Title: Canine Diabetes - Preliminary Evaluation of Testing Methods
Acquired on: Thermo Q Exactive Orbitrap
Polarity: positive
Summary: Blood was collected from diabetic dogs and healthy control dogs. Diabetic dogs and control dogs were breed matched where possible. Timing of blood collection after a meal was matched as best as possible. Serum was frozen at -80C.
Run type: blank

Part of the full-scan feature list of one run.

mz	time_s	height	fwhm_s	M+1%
128.0705	9	7.1e5	31	-
111.0440	10	9.0e5	25	-
155.1428	10	8.5e5	24	-
115.0753	10	1.4e7	14	-
143.1065	10	6.6e6	18	9
99.0804	10	2.2e6	15	8
97.0648	10	1.3e6	15	-
114.0550	10	1.0e6	26	-
83.0492	10	6.9e5	17	-
71.0492	10	6.8e5	15	-
129.0908	10	1.0e7	16	7
111.0804	10	2.8e6	18	8
113.0960	10	2.6e6	18	8
139.1116	10	2.0e6	27	-
87.0441	10	3.5e6	15	5
127.1116	10	2.8e6	20	8
81.0699	10	1.1e6	17	-
113.0597	11	3.0e6	24	-
83.0855	11	7.8e5	18	-
86.0601	11	6.7e5	33	-
95.0855	11	1.2e6	20	-
125.0961	11	3.5e6	21	-
125.0597	11	1.1e6	30	-
99.0441	11	1.9e6	32	-
74.0601	11	1.7e6	22	-
127.0753	11	3.1e6	27	-
88.0757	11	1.6e6	27	5
123.1168	11	1.1e6	26	-
157.1221	12	3.9e6	24	10
141.0909	12	2.7e6	29	9
109.1012	12	1.9e6	21	10
102.0913	12	1.6e6	32	-
116.0705	12	8.2e5	30	-
153.0908	12	9.7e5	31	-
116.1069	12	7.0e5	30	-
171.1377	14	2.5e6	29	12
185.1533	14	1.4e6	31	12
139.0753	14	1.3e6	31	-
143.0702	14	1.3e6	32	-
157.0858	14	1.2e6	32	-
199.1689	14	1.0e6	31	13
169.1220	14	9.9e5	31	11
153.1272	14	9.9e5	29	13
117.0546	14	1.2e6	27	-
155.1064	14	1.7e6	31	10
131.0702	14	9.2e5	30	-
171.1013	14	8.9e5	32	-
119.0815	14	2.7e6	19	-
129.0547	16	1.1e6	30	-
115.0390	16	6.9e5	30	-
140.0679	25	6.7e5	24	-
118.0862	32	1.6e6	34	5
204.0264	33	9.0e5	3	-
158.0026	33	8.3e7	2	4
120.0235	33	6.4e7	2	2
130.0078	33	4.9e7	2	3
148.0183	33	3.7e7	2	3
143.0394	33	2.8e7	2	5
176.0131	33	2.0e7	2	5
161.0498	33	1.4e7	3	5
102.0129	33	1.2e7	2	2
134.9867	33	9.7e6	2	3
106.9919	33	9.4e6	2	1
138.0340	33	9.1e6	2	-
152.9972	33	8.1e6	2	3
97.0076	33	6.2e6	3	-
171.0341	33	2.5e6	3	-
124.0185	33	1.9e6	2	-
207.9848	33	1.4e6	3	-
194.9657	33	1.2e6	2	-
152.0132	33	8.9e5	2	-
225.9954	33	7.2e5	3	-
172.0182	33	1.4e7	2	6
125.0024	33	1.0e7	2	1
166.0288	33	6.2e6	3	4
222.9604	33	4.7e6	2	4
162.0338	33	4.5e6	3	5
179.0603	33	3.3e6	3	4
78.9969	33	2.3e6	2	-
121.0075	33	2.2e6	2	-
134.0027	33	2.2e6	3	-
106.0079	33	1.6e6	3	-
116.9757	33	1.4e6	2	-
119.0396	33	1.2e6	3	-
186.0338	33	1.1e6	3	-
144.0234	33	6.2e6	3	-
199.0290	33	2.6e6	2	7
149.0023	33	2.5e6	2	-
250.9552	33	2.5e6	2	-
190.0287	33	2.1e6	2	7
147.0344	33	1.9e6	3	-
139.0180	33	1.5e6	2	-
174.9846	33	1.2e6	3	-
184.9689	33	1.1e6	3	-
88.9808	33	8.3e5	2	-
194.0420	33	6.9e5	3	-
328.9448	33	6.8e5	2	-
198.0005	34	2.4e6	3	-
180.0443	34	7.0e5	3	-
88.0757	35	9.7e5	6	-
231.9704	35	7.4e5	2	-
99.5311	35	1.6e7	3	-
167.0126	35	6.8e6	3	6
111.0391	35	2.0e6	3	-
185.0230	35	1.8e6	3	-
171.9917	35	1.5e6	3	-
120.9808	35	1.3e6	2	-
148.9760	35	1.1e6	4	-
169.0454	35	1.1e6	2	12
100.0328	35	1.1e6	3	-
97.0285	35	9.8e5	4	-
90.5259	35	3.5e7	3	-
125.9862	35	2.0e7	3	4
143.9967	35	1.3e7	3	4
79.0179	35	8.2e6	3	-
102.0338	35	7.4e6	2	-
128.0191	35	6.1e6	2	12
82.5371	35	4.4e6	2	-
81.5206	35	4.4e6	2	-
132.0035	35	3.4e6	2	3
70.0126	35	3.2e6	3	-
110.0086	35	2.3e6	2	13
108.5364	35	1.4e6	3	-
146.0296	35	1.3e6	2	-
109.9786	35	1.1e6	2	-
192.9759	35	1.1e6	2	18
105.0033	35	9.9e5	2	13
130.4918	35	8.4e5	2	-
139.4971	35	8.1e5	2	-
150.0140	35	7.2e6	3	4
122.0192	35	7.1e6	3	2
88.0232	35	5.4e6	3	-
145.0350	35	5.2e6	3	4
151.0350	35	4.6e6	2	11
159.9689	35	4.3e6	29	3
149.9526	35	3.3e6	2	-
102.9702	35	2.9e6	3	-
84.9596	35	2.5e6	3	-
118.9839	35	2.5e6	2	-
91.0274	35	2.3e6	3	-
162.0071	35	2.3e6	3	-
184.9852	35	2.2e6	3	7
190.9789	35	2.1e6	2	-
163.0454	35	1.9e6	2	-
167.9631	35	1.8e6	2	-
151.9495	35	1.8e6	2	15
126.9981	35	1.5e6	2	-
173.0298	35	1.5e6	3	-
99.0033	35	1.2e6	2	-
94.0451	35	1.2e6	2	-
169.9600	35	1.0e6	2	16
92.5223	35	8.3e5	3	-
233.9661	35	8.1e5	2	-
164.0296	35	7.9e5	3	-
102.5354	35	6.8e5	2	-
144.9820	35	1.8e6	2	-
130.9654	35	9.9e5	3	-
140.0296	35	9.5e5	3	-
146.9801	35	8.3e5	2	-
139.9821	37	9.1e5	30	-
140.0681	38	2.6e6	4	-
220.9341	39	1.2e6	2	4
288.9212	39	8.9e5	2	6
152.9469	39	8.6e5	3	-
151.0727	39	8.4e5	3	-
167.0676	39	6.5e5	3	8
90.9766	39	2.1e7	2	1
226.9509	39	2.1e7	2	3
158.9637	39	1.5e7	2	-
82.0264	39	3.7e6	2	2
294.9382	39	2.8e6	2	5
362.9254	39	2.5e6	2	6
430.9129	39	1.7e6	2	9
242.9249	39	1.3e6	2	-
165.0884	39	9.9e5	3	7
498.9006	39	8.6e5	2	9
179.1040	39	7.8e5	3	12
153.0520	39	7.4e5	3	-
156.0419	39	1.2e6	3	-
274.9311	41	3.4e6	2	-
269.9757	41	5.1e6	2	-
175.4704	41	1.2e6	3	19
232.9342	41	9.0e5	2	28
175.1187	41	8.4e5	2	-
270.9753	41	7.8e5	2	-
145.4871	41	2.1e6	2	-
294.9053	41	1.8e6	2	-
156.9951	41	1.2e6	2	10
193.9457	41	1.1e6	2	20
147.9897	42	1.6e6	3	-
136.4819	42	1.5e6	3	-
118.0862	42	3.4e6	6	5
329.9423	42	1.4e6	2	20
98.5121	44	1.5e6	3	-
97.0284	49	1.6e7	1	-
161.0594	49	4.2e6	1	10
149.0595	49	1.8e6	1	-
177.0543	49	1.7e6	1	-
127.0389	49	2.0e7	1	6
111.0440	49	1.2e7	1	-
115.0389	49	1.0e7	1	6
163.0750	49	8.6e6	1	10
113.0233	49	7.0e6	1	5
137.0596	49	5.9e6	1	9
125.0597	49	5.2e6	1	-
145.0493	49	5.1e6	1	-
153.0544	49	4.8e6	1	9
151.0752	49	4.1e6	1	-
179.0699	49	3.8e6	1	11
123.0440	49	3.4e6	1	-
125.0233	49	3.3e6	1	-
127.0752	49	3.1e6	6	7
139.0752	49	3.1e6	1	-
141.0544	49	2.9e6	1	-
167.0700	49	2.7e6	1	-
139.0389	49	2.6e6	1	-
165.0907	49	2.5e6	1	-
109.0284	49	2.1e6	1	-
165.0544	49	1.6e6	1	-
151.0391	49	1.5e6	1	-
181.0855	49	1.2e6	1	-
131.0490	49	1.2e6	1	-
191.0699	49	1.1e6	1	-
205.0703	49	1.1e6	1	-
135.0439	49	1.1e6	1	-
193.0856	49	1.0e6	1	-
175.0751	49	1.0e6	1	-
121.0647	49	1.0e6	1	-
147.0439	49	9.7e5	1	-
227.0521	49	9.4e5	1	-
177.0907	49	8.8e5	1	-
169.0856	49	8.2e5	9	-
205.0853	49	8.0e5	1	-
169.0494	49	8.0e5	1	-
187.0598	49	7.5e5	1	-
222.0967	49	7.1e5	1	-
157.0495	49	6.8e5	1	-
129.0545	51	8.1e6	4	6
143.0338	51	4.3e6	3	7
143.0701	51	2.1e6	11	6
155.0700	51	1.6e6	4	-
81.0335	51	1.2e6	5	-
222.0967	51	1.0e6	3	-
169.0495	51	8.7e5	3	-
205.0854	51	8.2e5	3	-
85.0284	51	1.4e7	10	-
99.0440	51	9.7e6	11	-
113.0596	51	7.0e6	11	6
117.0545	51	6.5e6	5	5
103.0389	51	4.5e6	5	5
227.0521	51	1.1e6	3	-
185.0417	51	1.1e6	3	-
153.0908	54	1.5e6	11	-
83.0492	54	3.5e6	11	-
87.0441	54	3.1e6	14	-
111.0804	54	2.0e6	15	8
97.0648	54	1.4e6	12	7
109.0648	54	1.3e6	11	9
123.0804	54	1.2e6	12	10
95.0491	54	7.0e5	12	-
127.0752	57	2.3e6	17	-
143.0338	57	2.1e6	2	-
205.0703	57	7.7e5	2	-
185.0416	57	7.5e5	2	-
227.0520	57	6.7e5	1	-
141.9584	61	3.9e6	315	-
102.0338	74	2.2e6	16	-
139.9820	74	1.1e6	349	-
171.0137	92	8.2e5	3	-
88.0232	116	2.3e6	314	-
84.0808	134	1.1e6	5	-
79.0179	217	3.1e6	316	-
173.0782	245	7.8e5	6	6
136.9530	271	7.8e5	258	-
116.9661	295	7.2e5	245	-
118.9425	309	8.7e5	263	-
84.9597	317	1.2e6	253	-
130.9651	320	8.3e5	232	-
102.9702	320	2.4e6	234	2
120.9807	320	1.4e6	219	-
148.9757	321	1.4e6	227	-
157.0833	363	1.1e6	4	-
99.5311	366	5.8e6	188	-
102.1275	376	7.5e5	10	7
157.0833	387	2.1e6	4	7
79.0178	391	7.9e5	49	-
162.9977	391	6.7e5	131	-
194.1171	397	1.5e6	14	-
195.1219	398	7.4e5	2	8
217.1043	398	8.9e5	2	8
81.5205	402	3.0e6	36	-
81.5204	405	3.4e6	5	-
157.0832	408	1.8e6	2	7
135.1013	408	2.0e6	2	7
81.5204	411	3.5e6	5	-
81.5204	412	3.4e6	1	-
81.5204	418	3.8e6	6	-
81.5204	421	4.0e6	3	-
81.5204	422	4.0e6	1	-
114.0912	423	2.4e6	3	7
81.5204	426	4.2e6	3	-
89.5066	426	6.6e5	5	-
81.5204	429	4.3e6	2	-
89.5066	433	7.1e5	5	-
81.5204	436	4.7e6	9	-
89.5066	437	7.5e5	5	-
89.5066	439	7.1e5	3	-
150.1274	440	2.4e6	4	12
89.5066	443	7.0e5	4	-
113.0959	446	8.2e5	2	8
81.5204	447	5.3e6	10	-
89.5066	447	8.5e5	4	-
145.0349	452	1.3e6	214	-
89.5066	452	8.7e5	7	-
199.9870	453	9.7e5	250	-
171.9925	453	7.8e5	276	-
149.1169	455	1.8e6	10	8
171.0987	455	2.6e6	10	-
90.5258	457	1.5e7	362	-
89.5066	458	8.2e5	3	-
215.1249	459	7.7e5	3	9
89.5066	460	8.3e5	3	-
70.0125	463	8.4e5	186	-
89.5066	464	8.4e5	2	-
89.5066	466	9.1e5	4	-
115.0752	466	7.6e5	4	7
158.0961	469	6.6e5	3	-
130.1588	469	1.3e6	3	8
89.5067	470	9.0e5	2	-
89.5066	474	9.5e5	4	-
91.0273	475	1.1e6	294	-
89.5066	476	9.9e5	3	-
216.1377	476	9.0e5	2	15
89.5066	481	9.6e5	3	-
89.5066	483	9.8e5	2	-
89.5066	487	9.8e5	5	-
89.5066	489	1.0e6	2	-
89.5066	493	9.9e5	2	-
89.5066	495	9.7e5	2	-
89.5066	496	1.1e6	1	-
89.5066	501	1.0e6	4	-
89.5066	503	1.0e6	2	-
111.0389	504	9.2e6	270	-
111.5406	504	8.7e5	237	-
89.5066	505	1.0e6	1	-
89.5066	506	1.0e6	1	-
145.1220	507	8.1e5	2	10
109.1012	507	3.6e6	2	9
127.1116	507	2.0e6	2	9
89.5066	508	1.0e6	2	-
89.5066	512	1.1e6	1	-
148.0516	514	6.5e5	3	-
89.5066	514	1.1e6	2	-
89.5066	519	1.2e6	4	-
89.5066	519	1.1e6	1	-
167.0828	521	2.1e7	2	7
189.0646	521	2.3e6	2	8
139.0516	521	1.1e6	2	-
89.5066	522	1.1e6	2	-
363.2366	523	6.7e5	3	22
89.5066	525	1.2e6	3	-
139.0176	525	8.3e5	303	-
185.1144	526	1.3e7	4	9
163.1325	526	1.2e7	3	8
180.1590	526	1.6e6	3	8
107.0701	526	1.2e6	4	5
142.0699	526	1.1e6	3	-
89.5066	528	1.1e6	1	-
70.0124	528	7.6e5	70	-
89.5066	530	1.3e6	2	-
89.5066	534	1.1e6	2	-
239.0883	535	2.2e6	3	11
217.1065	535	6.7e5	3	11
89.5066	537	1.2e6	2	-
89.5066	539	1.2e6	2	-
89.5066	541	1.1e6	1	-
167.0124	543	6.2e6	385	-
89.5066	544	1.3e6	4	-
89.5066	547	1.1e6	2	-
89.5066	548	1.2e6	1	-
89.5066	551	1.2e6	1	-
81.5204	552	8.8e6	301	-
102.5352	552	5.3e6	334	-
155.0594	553	1.7e6	2	15
89.5066	558	1.3e6	3	-
183.0776	559	1.1e6	2	7
89.5066	559	1.3e6	2	-
191.1272	561	3.6e6	4	10
101.0599	561	1.1e6	4	-
208.1537	561	1.0e6	3	9
213.1091	561	3.9e6	3	10
89.5066	562	1.2e6	2	-
89.5066	569	1.2e6	2	-
89.5066	574	1.2e6	4	-
89.5066	576	1.3e6	2	-
89.5066	578	1.3e6	3	-
89.5066	580	1.3e6	1	-
89.5066	582	1.2e6	3	-
89.5066	584	1.2e6	3	-
233.0777	586	1.5e6	2	11
